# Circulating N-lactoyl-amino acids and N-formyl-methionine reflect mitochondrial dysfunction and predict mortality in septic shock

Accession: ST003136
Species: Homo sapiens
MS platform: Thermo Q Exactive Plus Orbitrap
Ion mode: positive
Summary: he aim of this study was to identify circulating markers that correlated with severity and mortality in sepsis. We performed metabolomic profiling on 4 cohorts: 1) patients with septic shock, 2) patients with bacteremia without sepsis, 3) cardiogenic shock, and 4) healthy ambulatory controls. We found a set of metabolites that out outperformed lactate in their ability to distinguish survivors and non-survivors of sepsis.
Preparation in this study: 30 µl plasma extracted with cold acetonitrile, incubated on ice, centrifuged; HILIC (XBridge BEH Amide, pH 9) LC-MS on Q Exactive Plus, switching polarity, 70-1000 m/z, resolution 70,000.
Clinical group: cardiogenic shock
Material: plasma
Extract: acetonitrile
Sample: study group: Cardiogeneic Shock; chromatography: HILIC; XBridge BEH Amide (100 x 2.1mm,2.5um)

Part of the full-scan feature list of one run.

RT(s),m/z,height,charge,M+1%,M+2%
270,155.010,1.3e5,-,-,-
270,324.080,1.3e5,-,-,-
270,277.116,1.2e5,-,-,-
270,96.044,1.1e5,-,-,-
270,198.974,1.1e5,-,-,-
270,203.081,8.5e4,-,-,-
270,82.065,6.7e4,-,-,-
270,73.076,5.6e4,-,-,-
271,160.097,1.1e6,1,8,-
271,87.063,1.1e6,-,-,-
271,175.058,8.2e5,-,-,-
271,129.102,7.3e5,-,-,-
271,277.176,6.7e5,-,-,-
271,186.076,6.5e5,1,12,-
271,138.055,5.0e5,1,10,87
271,162.112,4.4e5,-,-,-
271,162.076,4.3e5,-,-,-
271,184.058,4.2e5,-,-,-
271,102.055,4.2e5,-,-,-
271,74.071,3.2e5,-,-,-
271,126.055,2.2e5,-,-,-
271,359.108,1.7e5,-,-,-
271,137.071,1.6e5,-,-,-
271,592.368,1.6e5,-,-,-
271,245.113,1.5e5,-,-,-
271,346.222,1.3e5,-,-,-
271,86.057,1.2e5,-,-,-
271,585.270,1.1e5,1,43,-
271,321.078,1.0e5,-,-,-
271,665.968,1.0e5,-,-,-
271,451.254,9.7e4,-,-,-
271,134.117,9.5e4,-,-,-
271,99.066,7.1e4,-,-,-
271,120.102,6.7e4,-,-,-
271,327.983,6.3e4,-,-,-
271,765.333,6.2e4,-,-,-
271,302.037,6.1e4,-,-,-
272,260.053,1.2e6,1,9,6
272,128.071,1.1e6,-,-,-
272,114.055,1.0e6,1,6,-
272,230.139,6.9e5,-,-,-
272,209.074,2.6e5,-,-,-
272,335.111,2.5e5,-,-,-
272,187.058,2.2e5,-,-,-
272,184.037,2.1e5,-,-,-
272,547.304,1.9e5,1,34,-
272,190.107,1.9e5,-,-,-
272,465.169,1.9e5,-,-,-
272,121.040,1.8e5,-,-,-
272,86.063,1.7e5,-,-,-
272,477.212,1.7e5,-,-,-
272,190.045,1.6e5,-,-,-
272,189.073,1.5e5,-,-,-
272,375.118,1.5e5,-,-,-
272,404.133,1.5e5,-,-,-
272,279.031,1.2e5,-,-,-
272,398.253,1.1e5,-,-,-
272,473.242,9.7e4,-,-,-
272,321.975,8.8e4,-,-,-
272,225.084,8.7e4,-,-,-
272,150.120,6.3e4,-,-,-
272,161.071,5.5e4,-,-,-
273,148.043,9.3e5,-,-,-
273,175.071,9.0e5,-,-,-
273,217.118,8.6e5,1,14,-
273,85.028,8.3e5,-,-,-
273,144.102,7.8e5,-,-,-
273,204.044,7.2e5,-,-,-
273,132.066,7.0e5,-,-,-
273,239.100,7.0e5,-,-,-
273,215.064,5.0e5,-,-,-
273,102.037,4.7e5,-,-,-
273,151.058,4.2e5,-,-,-
273,87.026,4.1e5,-,-,-
273,162.014,3.7e5,-,-,-
273,433.070,3.6e5,-,-,-
273,219.136,3.0e5,-,-,-
273,461.267,2.9e5,-,-,-
273,284.019,2.3e5,-,-,-
273,154.047,2.3e5,-,-,-
273,295.132,2.2e5,-,-,-
273,371.148,2.1e5,-,-,-
273,127.086,1.4e5,-,-,-
273,430.161,1.2e5,-,-,-
273,283.140,1.0e5,-,-,-
273,105.000,9.8e4,-,-,-
273,189.123,9.1e4,-,-,-
273,72.044,8.7e4,-,-,-
273,105.037,8.7e4,-,-,-
273,234.087,8.7e4,-,-,-
273,216.032,7.7e4,-,-,-
273,199.107,7.3e4,-,-,-
273,199.001,7.2e4,-,-,-
273,192.047,7.1e4,-,-,-
273,112.076,6.8e4,-,-,-
273,100.039,5.9e4,-,-,-
274,102.055,1.1e6,-,-,-
274,306.001,5.3e5,1,12,-
274,194.022,4.8e5,-,-,-
274,302.196,4.6e5,1,19,-
274,240.120,3.7e5,-,-,-
274,225.069,2.3e5,-,-,-
274,228.117,2.2e5,-,-,-
274,247.079,1.9e5,-,-,-
274,134.031,1.5e5,-,-,-
274,243.139,1.4e5,-,-,-
274,166.975,1.4e5,-,-,-
274,251.075,1.3e5,-,-,-
274,265.091,1.2e5,-,-,-
274,771.380,1.1e5,-,-,-
274,291.120,1.0e5,-,-,-
274,166.053,9.8e4,-,-,-
274,252.109,9.4e4,-,-,-
274,174.087,8.9e4,-,-,-
274,281.062,7.9e4,-,-,-
274,74.023,7.2e4,-,-,-
274,194.102,6.4e4,-,-,-
275,262.068,7.6e5,-,-,-
275,350.120,7.5e5,1,19,-
275,165.013,3.4e5,-,-,-
275,195.113,2.9e5,-,-,-
275,206.102,2.0e5,-,-,-
275,386.144,1.8e5,-,-,-
275,366.094,1.2e5,-,-,-
275,133.035,1.1e5,-,-,-
275,408.098,1.0e5,-,-,-
275,190.008,1.0e5,-,-,-
277,361.233,5.6e5,-,-,-
277,196.985,4.1e5,-,-,-
277,389.131,2.2e5,-,-,-
277,362.137,9.2e4,-,-,-
278,104.103,6.9e5,-,-,-
278,260.149,3.2e5,-,-,-
278,235.201,2.5e5,-,-,-
278,118.078,2.3e5,-,-,-
278,118.071,2.3e5,-,-,-
278,367.149,2.1e5,-,-,-
278,356.141,1.8e5,-,-,-
278,408.126,1.8e5,-,-,-
278,210.112,1.5e5,-,-,-
279,328.139,1.1e6,1,16,-
279,275.196,9.8e5,1,20,-
279,249.180,2.6e5,-,-,-
279,299.136,2.0e5,-,-,-
279,334.159,1.9e5,-,-,-
279,128.953,1.4e5,-,-,-
279,122.060,7.3e4,-,-,-
279,767.347,7.0e4,-,-,-
280,182.058,8.3e5,-,-,-
280,156.042,7.4e5,-,-,-
280,343.222,5.2e5,-,-,-
280,110.071,2.3e5,-,-,-
280,262.178,2.2e5,-,-,-
280,317.207,2.1e5,-,-,-
280,613.358,1.7e5,1,51,-
280,248.198,1.2e5,-,-,-
281,201.984,1.1e6,-,-,-
281,144.092,9.5e5,-,-,-
281,98.096,9.1e5,-,-,-
281,144.044,8.1e5,-,-,-
281,131.089,7.1e5,-,-,-
281,144.113,6.5e5,-,-,-
281,408.073,1.4e5,-,-,-
281,200.040,1.2e5,-,-,-
281,152.067,1.1e5,-,-,-
281,769.361,1.0e5,-,-,-
281,82.065,9.8e4,-,-,-
281,203.979,6.8e4,-,-,-
281,227.102,6.6e4,-,-,-
281,88.058,6.1e4,-,-,-
283,118.091,1.0e6,-,-,-
283,764.404,1.1e5,-,-,-
283,112.050,5.5e4,-,-,-
284,228.010,4.4e5,-,-,-
284,245.947,4.2e5,-,-,-
284,433.031,3.5e5,-,-,-
284,132.044,2.3e5,-,-,-
284,148.114,1.9e5,-,-,-
284,223.965,1.9e5,-,-,-
284,349.072,1.4e5,-,-,-
284,386.116,1.3e5,-,-,-
284,243.984,1.2e5,-,-,-
284,391.080,9.5e4,-,-,-
284,311.037,8.9e4,-,-,-
284,82.052,5.5e4,-,-,-
285,203.150,7.1e5,-,-,-
285,375.139,6.8e5,1,23,-
285,293.056,6.2e5,-,-,-
285,177.134,5.6e5,-,-,-
285,271.074,3.9e5,-,-,-
285,402.077,2.6e5,-,-,-
285,427.023,2.4e5,-,-,-
285,233.063,2.3e5,-,-,-
285,190.107,2.3e5,-,-,-
285,178.086,1.9e5,-,-,-
285,307.026,1.5e5,-,-,-
285,408.098,1.3e5,-,-,-
285,309.030,1.0e5,-,-,-
285,455.178,1.0e5,-,-,-
285,115.087,9.4e4,-,-,-
